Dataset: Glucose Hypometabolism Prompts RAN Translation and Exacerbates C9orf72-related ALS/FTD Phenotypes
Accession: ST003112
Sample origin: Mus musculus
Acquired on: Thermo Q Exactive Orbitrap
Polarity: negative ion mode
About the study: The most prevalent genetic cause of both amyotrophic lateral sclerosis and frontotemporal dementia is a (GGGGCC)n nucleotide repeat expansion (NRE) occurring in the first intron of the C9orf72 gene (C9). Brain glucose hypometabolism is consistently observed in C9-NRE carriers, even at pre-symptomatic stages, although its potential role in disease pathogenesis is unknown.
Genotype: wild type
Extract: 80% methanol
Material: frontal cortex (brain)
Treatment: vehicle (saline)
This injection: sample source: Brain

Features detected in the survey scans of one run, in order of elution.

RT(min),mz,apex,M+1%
12.48,189.052,6.6e4,-
12.48,342.983,3.8e4,-
12.48,174.103,3.5e4,-
12.48,80.963,3.3e4,-
12.48,171.077,3.0e4,-
12.48,234.007,2.9e4,-
12.48,128.074,2.5e4,-
12.48,293.059,2.4e4,-
12.48,179.976,2.3e4,-
12.48,804.789,2.1e4,-
12.50,303.053,2.6e5,11
12.50,96.944,1.5e5,-
12.50,608.836,6.8e4,-
12.50,96.960,4.7e4,-
12.50,454.976,4.4e4,-
12.50,99.020,3.6e4,-
12.50,126.056,3.0e4,-
12.50,158.910,2.3e4,-
12.50,168.066,2.0e4,-
12.52,356.999,2.5e5,-
12.52,96.973,2.1e5,-
12.52,261.028,1.9e5,-
12.52,304.991,9.4e4,-
12.52,363.037,6.7e4,-
12.52,302.056,5.8e4,-
12.52,88.988,4.9e4,-
12.52,100.040,3.4e4,-
12.52,117.025,3.2e4,-
12.52,87.045,3.1e4,-
12.52,157.014,2.8e4,-
12.52,365.053,2.6e4,-
12.55,252.992,1.4e5,-
12.55,289.115,7.2e4,-
12.55,117.024,6.3e4,17
12.55,312.977,5.7e4,-
12.55,251.996,4.8e4,-
12.55,261.038,3.5e4,-
12.55,146.028,3.5e4,-
12.55,199.170,2.5e4,-
12.55,256.902,2.4e4,-
12.55,157.062,2.1e4,-
12.55,165.030,2.1e4,-
12.57,141.030,4.6e4,-
12.57,273.001,3.7e4,-
12.57,119.039,3.4e4,-
12.57,96.959,2.5e4,-
12.57,170.082,2.3e4,-
12.57,192.014,2.2e4,-
12.59,190.018,2.7e5,-
12.59,287.995,1.7e5,-
12.59,632.781,5.6e4,-
12.59,152.996,2.7e4,-
12.59,240.970,2.5e4,-
12.59,444.091,2.5e4,-
12.59,159.103,2.4e4,-
12.59,139.040,2.3e4,-
12.59,142.998,2.0e4,-
12.59,113.061,1.8e4,-
12.61,279.566,1.0e5,18
12.61,299.863,6.5e4,-
12.61,137.940,5.0e4,-
12.61,116.983,4.9e4,-
12.61,197.895,3.8e4,-
12.61,204.999,3.2e4,-
12.61,482.102,2.8e4,-
12.61,163.004,2.0e4,-
12.61,151.026,1.8e4,-
12.63,129.039,2.7e5,-
12.63,170.997,1.6e5,-
12.63,135.945,1.2e5,-
12.63,125.900,4.7e4,-
12.63,458.853,4.6e4,-
12.63,160.061,3.0e4,-
12.63,410.954,2.3e4,-
12.63,266.967,2.3e4,-
12.63,143.046,2.1e4,-
12.63,238.892,1.9e4,-
12.63,370.978,1.9e4,-
12.65,432.856,7.2e4,-
12.65,534.804,6.4e4,-
12.65,128.038,6.0e4,-
12.65,119.039,4.2e4,-
12.65,630.818,2.3e4,-
12.65,259.013,2.1e4,-
12.65,181.062,2.0e4,-
12.65,141.056,1.9e4,-
12.65,176.028,1.7e4,-
12.68,199.001,5.2e4,-
12.68,474.812,4.4e4,-
12.68,532.841,4.2e4,-
12.68,172.025,4.0e4,-
12.68,296.977,3.9e4,-
12.68,112.015,3.6e4,-
12.68,572.789,2.3e4,-
12.68,484.986,2.2e4,-
12.68,180.030,1.9e4,-
12.68,402.080,1.8e4,-
12.70,241.059,9.2e4,-
12.70,200.056,1.8e4,-
12.72,149.024,2.8e4,-
12.72,149.945,2.1e4,-
12.74,387.010,1.5e5,-
12.74,352.890,1.4e5,-
12.74,454.838,4.9e4,-
12.74,190.036,2.4e4,-
12.74,117.038,2.1e4,-
12.74,205.072,2.1e4,-
12.74,143.021,1.8e4,-
12.74,96.987,1.7e4,-
12.76,160.025,2.4e5,-
12.76,394.846,2.1e5,-
12.76,435.119,2.0e5,19
12.76,122.025,1.8e5,8
12.76,314.065,6.1e4,-
12.76,533.096,2.5e4,-
12.76,336.876,2.2e4,-
12.76,178.051,1.8e4,-
12.76,145.087,1.8e4,-
12.76,189.040,1.8e4,-
12.78,99.006,2.6e5,-
12.78,417.020,6.0e4,-
12.78,193.014,2.0e4,-
12.81,319.043,1.9e5,8
12.81,331.984,4.7e4,-
12.81,434.864,4.3e4,-
12.81,128.040,3.7e4,-
12.81,229.954,3.4e4,-
12.81,119.039,3.3e4,-
12.81,328.937,3.1e4,-
12.81,137.987,2.9e4,-
12.81,426.914,2.4e4,-
12.81,135.035,2.3e4,-
12.81,180.066,1.8e4,-
12.81,176.035,1.8e4,-
12.83,236.903,1.7e5,-
12.83,332.890,1.0e5,-
12.83,255.913,6.7e4,-
12.83,272.924,6.2e4,-
12.83,523.057,6.2e4,-
12.83,139.007,5.5e4,-
12.83,256.910,4.9e4,-
12.83,296.869,4.8e4,-
12.83,346.948,3.6e4,-
12.83,256.917,3.0e4,-
12.83,274.872,3.0e4,-
12.83,378.886,2.7e4,-
12.83,161.035,2.4e4,-
12.83,395.846,2.3e4,-
12.83,256.236,2.2e4,-
12.83,412.857,2.1e4,-
12.83,165.056,1.9e4,-
12.83,436.802,1.8e4,-
12.83,476.820,1.8e4,-
12.85,234.914,1.7e5,-
12.85,392.857,1.2e5,18
12.85,181.014,7.8e4,-
12.85,315.879,6.0e4,-
12.85,410.868,5.1e4,-
12.85,316.876,4.4e4,-
12.85,356.861,4.3e4,-
12.85,220.046,4.2e4,-
12.85,434.813,3.6e4,-
12.85,454.813,2.8e4,-
12.85,215.994,2.7e4,-
12.85,470.834,2.7e4,-
12.85,227.032,2.3e4,-
12.85,472.823,2.2e4,-
12.85,239.140,2.2e4,-
12.85,410.880,2.2e4,-
12.85,270.935,2.1e4,-
12.85,121.041,2.0e4,-
12.85,192.066,2.0e4,-
12.85,412.869,1.9e4,-
12.85,235.913,1.9e4,-
12.85,302.065,1.9e4,-
12.87,330.902,1.5e5,15
12.87,312.891,1.5e5,17
12.87,374.847,1.2e5,14
12.87,194.906,7.5e4,-
12.87,348.912,5.5e4,-
12.87,350.901,5.3e4,-
12.87,390.955,3.9e4,-
12.87,253.924,3.7e4,-
12.87,202.943,3.3e4,-
12.87,408.879,3.3e4,-
12.87,280.910,3.1e4,-
12.87,209.009,2.7e4,-
12.87,358.887,2.6e4,-
12.87,134.025,2.5e4,-
12.87,426.889,1.9e4,-
12.89,240.018,2.0e5,-
12.89,336.887,5.2e4,-
12.89,96.973,4.2e4,-
12.89,276.895,3.3e4,-
12.89,150.019,2.9e4,-
12.89,200.943,2.9e4,-
12.89,254.919,2.8e4,-
12.89,330.953,2.5e4,-
12.89,158.910,2.5e4,-
12.89,135.035,1.9e4,-
12.89,337.995,1.9e4,-
12.92,242.991,8.3e4,-
12.92,284.947,5.9e4,-
12.92,163.025,5.5e4,-
12.92,398.955,5.4e4,-
12.92,161.009,5.2e4,-
12.92,390.868,4.3e4,-
12.92,298.931,3.4e4,-
12.92,260.975,3.4e4,-
12.92,272.883,3.0e4,-
12.92,388.966,3.0e4,-
12.92,414.977,2.9e4,-
12.92,436.966,2.7e4,-
12.92,369.010,2.0e4,-
12.92,372.857,1.7e4,-
12.94,271.034,6.5e4,-
12.94,125.900,4.7e4,-
12.94,449.034,3.4e4,-
12.96,272.947,1.2e5,-
12.96,125.044,2.6e4,-
12.96,306.979,2.0e4,-
12.96,140.072,1.7e4,-
12.98,308.968,6.7e4,-
12.98,150.056,3.0e4,-
12.98,166.014,2.2e4,-
13.00,168.991,1.6e5,-
13.00,140.035,1.0e5,-
13.00,579.986,5.7e4,-
13.00,558.004,4.8e4,-
13.00,184.061,3.2e4,-
13.00,89.027,2.8e4,-
13.00,122.033,2.5e4,-
13.00,677.963,2.3e4,-
13.02,238.977,8.4e4,-
13.02,482.009,8.1e4,-
13.02,303.012,5.1e4,-
13.02,187.097,5.1e4,-
13.02,96.973,3.6e4,-
13.02,129.031,3.5e4,-
13.02,391.021,3.0e4,-
13.02,142.014,2.8e4,-
13.02,119.001,2.6e4,-
13.02,127.997,2.5e4,-
13.02,327.060,2.5e4,-
13.04,78.959,2.0e5,-
13.04,139.015,6.1e4,-
13.04,127.040,5.6e4,-
13.04,125.900,4.9e4,-
13.04,440.027,3.8e4,-
13.04,519.994,2.9e4,-
13.06,267.035,1.4e5,-
13.06,725.108,1.1e5,12
13.06,131.071,4.5e4,-
13.06,140.046,3.9e4,-
13.06,226.996,3.8e4,-
13.08,115.040,2.1e5,6
13.08,464.946,1.7e5,21
13.08,110.025,1.4e5,-
13.08,384.033,1.2e5,-
13.08,72.993,1.1e5,-
13.08,247.166,7.7e4,-
13.08,215.017,6.9e4,-
13.08,348.025,5.6e4,-
13.08,496.072,4.9e4,-
13.08,518.054,4.7e4,-
13.08,401.029,4.4e4,-
13.08,101.061,4.0e4,-
13.08,350.950,3.6e4,-
13.08,250.145,3.4e4,-
13.08,823.086,3.1e4,-
13.10,349.021,2.2e5,15
13.10,133.024,1.8e5,-
13.10,289.017,9.5e4,-
13.10,252.973,8.2e4,-
13.10,290.981,5.9e4,-
13.10,461.031,4.2e4,-
13.10,351.037,3.8e4,-
13.10,112.015,3.5e4,-
13.10,128.072,3.0e4,-
13.10,622.080,1.7e4,-
13.12,132.804,1.1e5,-
13.12,127.004,8.2e4,-
13.12,141.019,6.9e4,-
13.12,159.010,5.6e4,-
13.12,169.087,5.5e4,-
13.12,114.999,5.2e4,-
13.12,333.027,4.0e4,-
13.12,129.092,3.5e4,-
13.12,215.994,3.4e4,-
13.12,542.923,2.7e4,-
13.14,535.037,8.6e4,-
13.14,96.009,7.5e4,-
13.14,138.031,3.5e4,-
13.17,536.068,9.3e4,-
13.17,315.957,6.9e4,-
13.17,143.071,6.6e4,-
13.17,155.035,3.1e4,-
13.17,132.946,2.8e4,-
13.17,472.908,2.3e4,-
13.17,170.082,2.1e4,-
13.19,126.031,1.5e5,-
13.19,587.029,7.5e4,-
13.19,685.006,6.7e4,-
13.19,125.036,6.4e4,-
13.19,125.900,4.8e4,-
13.19,349.054,3.8e4,-
13.19,152.046,1.9e4,-
13.19,123.045,1.8e4,-
13.19,89.007,1.7e4,-
13.21,394.930,9.3e4,-
13.21,357.070,8.5e4,-
13.21,391.946,5.7e4,-
13.21,393.044,4.8e4,-
13.21,167.046,3.1e4,-
13.21,89.003,2.2e4,-
13.21,223.082,1.8e4,-
13.23,115.000,9.2e4,-
13.23,196.895,4.3e4,-
13.23,316.969,3.2e4,-
13.23,166.975,2.7e4,-
13.23,271.105,2.2e4,-
13.25,505.988,1.6e5,-
13.25,182.997,9.6e4,-
13.25,157.087,6.9e4,-
13.25,742.068,6.6e4,31
13.25,147.020,4.7e4,-
13.25,212.980,3.6e4,-
13.25,309.046,2.4e4,-
13.25,236.903,2.3e4,-
13.25,332.976,2.3e4,-
13.25,188.020,1.8e4,-
13.27,122.025,1.8e5,-
13.27,231.014,4.5e4,-
13.27,470.920,4.5e4,-
13.27,119.039,3.9e4,-
13.27,404.053,3.6e4,-
13.27,119.025,3.0e4,-
13.27,198.918,2.6e4,-
13.27,197.006,2.5e4,-
13.27,356.861,2.4e4,-
13.27,113.061,2.3e4,-
13.27,165.030,2.2e4,-
13.27,140.072,2.1e4,-
13.27,128.072,1.8e4,-
13.29,392.942,2.3e5,18
13.29,98.967,6.3e4,-
13.29,384.957,6.0e4,-
13.29,306.979,3.8e4,-
13.29,195.030,3.2e4,-
13.29,157.014,2.8e4,-
13.29,89.046,2.7e4,-
13.29,199.097,2.0e4,-
13.31,313.969,2.3e5,-
13.31,373.065,2.2e5,10
13.31,235.991,1.5e5,-
13.31,297.070,8.2e4,-
13.31,395.047,4.0e4,-
13.31,415.021,3.8e4,-
13.31,154.051,3.8e4,-
13.31,506.991,2.3e4,-
13.31,169.051,1.8e4,-
13.33,402.995,6.7e4,-
13.33,127.004,6.0e4,-
13.33,336.887,2.9e4,-
13.33,257.078,2.8e4,-
13.33,238.985,2.7e4,-
13.33,238.992,1.8e4,-
13.33,276.085,1.8e4,-
13.33,145.087,1.7e4,-
13.36,254.913,2.2e5,-
13.36,128.039,5.6e4,-
13.36,138.031,2.0e4,-
13.38,189.004,1.0e5,-
13.38,535.118,3.6e4,-
13.38,119.069,2.4e4,-
13.38,280.910,1.8e4,-
13.40,165.019,1.9e5,8
13.40,318.094,4.4e4,-
13.40,148.040,2.1e4,-
13.42,416.965,5.9e4,-
13.42,374.846,2.2e4,-
13.42,200.056,1.9e4,-
13.42,158.127,1.7e4,-
13.44,356.999,1.8e5,11
13.44,341.025,6.8e4,-
13.44,225.985,4.3e4,-
13.44,276.895,2.7e4,-
13.44,398.955,2.3e4,-
13.44,142.998,1.8e4,-
13.46,414.977,1.2e5,15
13.46,432.988,4.7e4,-
13.46,519.052,4.4e4,-
13.46,378.981,4.1e4,-
13.46,318.989,3.4e4,-
13.46,492.954,3.0e4,-
13.46,161.036,2.4e4,-
13.46,476.933,2.0e4,-
13.46,217.072,1.7e4,-
13.48,261.073,2.7e5,10
13.48,175.044,1.2e5,17
